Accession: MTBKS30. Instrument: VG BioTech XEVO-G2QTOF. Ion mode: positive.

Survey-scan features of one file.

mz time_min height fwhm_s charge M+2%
415.226 4.90 2.0e2 13 - -
389.286 4.90 1.7e2 9 - -
583.248 4.90 1.6e2 5 - -
585.244 4.91 6.6e2 4 - -
785.429 4.91 6.4e2 3 - -
565.212 4.91 5.5e2 8 - -
547.210 4.91 4.0e2 8 - -
525.379 4.91 2.4e2 7 - -
584.222 4.91 1.5e2 7 - -
201.163 4.93 6.8e2 26 - -
345.241 4.93 6.7e2 8 - -
721.354 4.93 4.1e2 16 - -
449.225 4.93 3.4e2 12 - -
487.266 4.93 3.1e2 7 - -
721.321 4.93 2.2e2 30 - -
503.347 4.93 2.0e2 16 - -
365.135 4.94 6.1e2 10 - -
163.039 4.94 5.5e2 4 - -
547.189 4.94 3.9e2 6 - -
237.186 4.94 3.1e2 10 - -
205.068 4.94 2.7e2 8 - -
763.356 4.94 1.9e2 4 - -
309.222 4.94 1.4e2 12 - -
455.277 4.97 8.3e2 7 1 -
327.229 4.97 5.9e2 11 - -
367.131 4.97 3.3e2 6 - -
504.350 4.97 2.8e2 7 - -
736.337 4.97 2.8e2 8 - -
447.219 4.97 2.2e2 7 - -
827.440 4.97 2.0e2 4 - -
793.358 4.97 1.8e2 8 - -
423.207 4.97 1.4e2 7 - -
551.232 4.99 8.6e2 13 - -
251.181 4.99 2.0e2 9 - -
459.272 4.99 1.6e2 11 - -
128.949 4.99 1.3e2 12 - -
143.068 4.99 1.2e2 12 - -
125.096 5.01 4.8e2 11 - -
123.079 5.01 4.1e2 5 - -
497.257 5.01 2.4e2 9 - -
419.262 5.01 1.6e2 12 - -
707.357 5.03 7.9e2 7 1 -
783.383 5.03 6.1e2 6 - -
249.061 5.03 3.7e2 10 - -
485.249 5.03 3.3e2 21 - -
517.312 5.03 2.8e2 7 - -
145.048 5.03 2.3e2 16 - -
290.084 5.03 1.8e2 12 - -
130.050 5.03 1.7e2 16 - -
397.342 5.05 6.2e2 6 - -
575.386 5.05 6.2e2 9 - -
231.050 5.05 6.1e2 8 - -
127.038 5.05 5.9e2 13 - -
569.245 5.05 4.7e2 12 - -
123.116 5.05 4.5e2 5 - -
471.267 5.05 4.5e2 11 - -
561.402 5.05 4.3e2 10 - -
558.382 5.05 4.2e2 7 - -
359.183 5.05 4.1e2 11 - -
559.386 5.05 4.0e2 13 - -
435.244 5.05 3.5e2 7 - -
543.387 5.05 3.1e2 8 - -
296.251 5.05 1.6e2 6 - -
549.213 5.07 5.9e2 5 - -
435.254 5.07 5.3e2 10 - -
666.411 5.07 3.9e2 8 - -
406.267 5.07 2.9e2 10 - -
794.339 5.07 2.5e2 6 - -
381.131 5.07 2.3e2 13 - -
489.363 5.07 2.2e2 7 - -
283.244 5.07 2.0e2 21 - -
565.218 5.07 1.8e2 9 - -
795.360 5.07 1.6e2 5 - -
219.174 5.10 5.6e2 39 - -
135.116 5.10 3.7e2 11 - -
740.335 5.12 4.8e2 7 1 -
719.421 5.12 2.3e2 3 - -
531.197 5.12 1.9e2 9 - -
151.110 5.12 1.7e2 6 - -
576.299 5.13 3.6e2 9 - -
488.274 5.13 1.7e2 6 - -
475.303 5.14 4.6e2 3 - -
663.393 5.14 2.8e2 9 - -
577.294 5.14 2.7e2 5 - -
519.325 5.14 2.1e2 6 - -
453.241 5.14 2.1e2 5 - -
461.319 5.14 1.8e2 4 - -
273.220 5.15 6.4e2 4 - -
421.264 5.15 4.8e2 16 - -
187.095 5.15 4.4e2 3 - -
421.279 5.15 3.9e2 17 - -
253.196 5.15 3.2e2 7 - -
621.352 5.15 3.0e2 4 - -
406.280 5.15 2.9e2 3 - -
738.335 5.15 2.9e2 4 - -
233.154 5.15 2.5e2 4 - -
507.369 5.15 1.4e2 7 - -
421.271 5.16 8.9e2 12 1 -
691.374 5.16 5.5e2 4 - -
387.258 5.16 1.7e2 12 - -
1069.325 5.17 8.3e2 3 2 -
427.322 5.17 4.1e2 12 - -
535.237 5.17 3.9e2 6 - -
504.356 5.17 2.5e2 10 - -
155.107 5.17 2.1e2 7 - -
149.132 5.19 8.5e2 6 - -
365.141 5.19 7.3e2 9 - -
765.347 5.19 5.6e2 10 - -
723.357 5.19 4.4e2 11 - -
483.217 5.19 2.2e2 10 - -
747.345 5.19 1.8e2 6 - -
1104.352 5.23 8.2e2 8 2 -
265.162 5.23 3.6e2 15 - -
551.242 5.23 2.2e2 9 - -
1089.473 5.23 2.2e2 23 - -
1070.469 5.26 6.7e2 6 - -
1169.471 5.26 5.9e2 4 - -
107.085 5.26 5.5e2 20 - -
1090.516 5.26 5.5e2 6 - -
125.060 5.26 3.2e2 16 - -
133.099 5.26 2.9e2 4 - -
235.170 5.26 1.8e2 10 - -
1187.479 5.28 5.7e2 10 - -
777.347 5.28 4.1e2 6 - -
445.315 5.28 3.3e2 7 - -
1033.469 5.28 3.0e2 6 - -
143.108 5.28 2.2e2 9 - -
639.189 5.30 4.4e2 10 - -
285.189 5.30 2.5e2 12 - -
1049.446 5.33 5.5e2 12 - -
213.066 5.33 5.5e2 13 - -
550.218 5.33 3.4e2 16 - -
1049.432 5.37 7.3e2 12 - -
1192.437 5.37 6.0e2 18 - -
413.211 5.37 5.8e2 9 - -
503.359 5.37 2.4e2 15 - -
988.519 5.37 2.2e2 10 - -
1068.424 5.37 2.1e2 15 - -
1192.960 5.40 9.2e2 11 2 -
551.232 5.40 8.3e2 12 - -
1152.468 5.40 8.2e2 10 - -
1023.528 5.40 7.0e2 12 - -
1005.530 5.40 6.9e2 14 1 39
1050.460 5.40 6.8e2 9 1 -
1462.086 5.40 6.3e2 8 1 22
1072.499 5.40 4.4e2 8 - -
751.298 5.40 3.5e2 9 - -
311.198 5.40 2.2e2 10 - -
1184.944 5.40 2.1e2 15 - -
1149.429 5.40 1.3e2 16 - -
1452.608 5.43 2.7e2 8 - -
1147.410 5.43 2.6e2 13 - -
1493.584 5.43 2.4e2 11 - -
1461.609 5.43 1.8e2 9 - -
151.081 5.43 1.8e2 15 - -
1163.009 5.43 1.6e2 11 - -
456.269 5.43 1.4e2 9 - -
1161.973 5.45 7.9e2 11 - -
1042.548 5.45 5.2e2 11 - -
281.159 5.45 4.5e2 16 - -
1493.055 5.45 4.4e2 11 - -
253.193 5.45 2.8e2 15 - -
95.085 5.45 2.7e2 16 - -
1153.985 5.45 2.6e2 8 - -
987.482 5.45 1.9e2 16 - -
425.304 5.50 7.1e2 13 - -
1193.476 5.50 6.9e2 16 - -
407.291 5.50 5.5e2 10 - -
151.073 5.50 4.6e2 14 - -
548.314 5.50 2.6e2 22 - -
470.256 5.50 1.8e2 15 - -
273.221 5.53 5.5e2 10 - -
499.303 5.53 5.1e2 5 - -
457.288 5.53 4.7e2 10 - -
231.052 5.53 4.3e2 12 - -
1453.572 5.53 4.1e2 9 - -
618.262 5.53 2.9e2 11 - -
444.316 5.53 2.7e2 14 - -
1143.984 5.53 2.4e2 11 - -
251.177 5.53 2.3e2 15 - -
273.214 5.58 4.7e2 14 - -
575.298 5.58 4.3e2 8 - -
720.319 5.58 3.1e2 10 - -
119.084 5.58 1.8e2 8 - -
525.378 5.58 1.4e2 13 - -
687.334 5.62 6.5e2 9 1 -
576.292 5.62 3.6e2 19 - -
643.386 5.64 8.3e2 7 - -
533.225 5.64 7.2e2 7 - -
127.038 5.64 3.7e2 25 - -
417.238 5.64 2.8e2 14 - -
395.329 5.64 1.7e2 9 - -
121.102 5.66 2.1e2 4 - -
457.301 5.66 2.1e2 8 - -
219.177 5.66 1.7e2 7 - -
407.300 5.67 6.3e2 6 - -
435.247 5.67 4.0e2 18 - -
158.961 5.67 3.6e2 11 - -
135.116 5.67 1.9e2 7 - -
293.195 5.67 1.6e2 7 - -
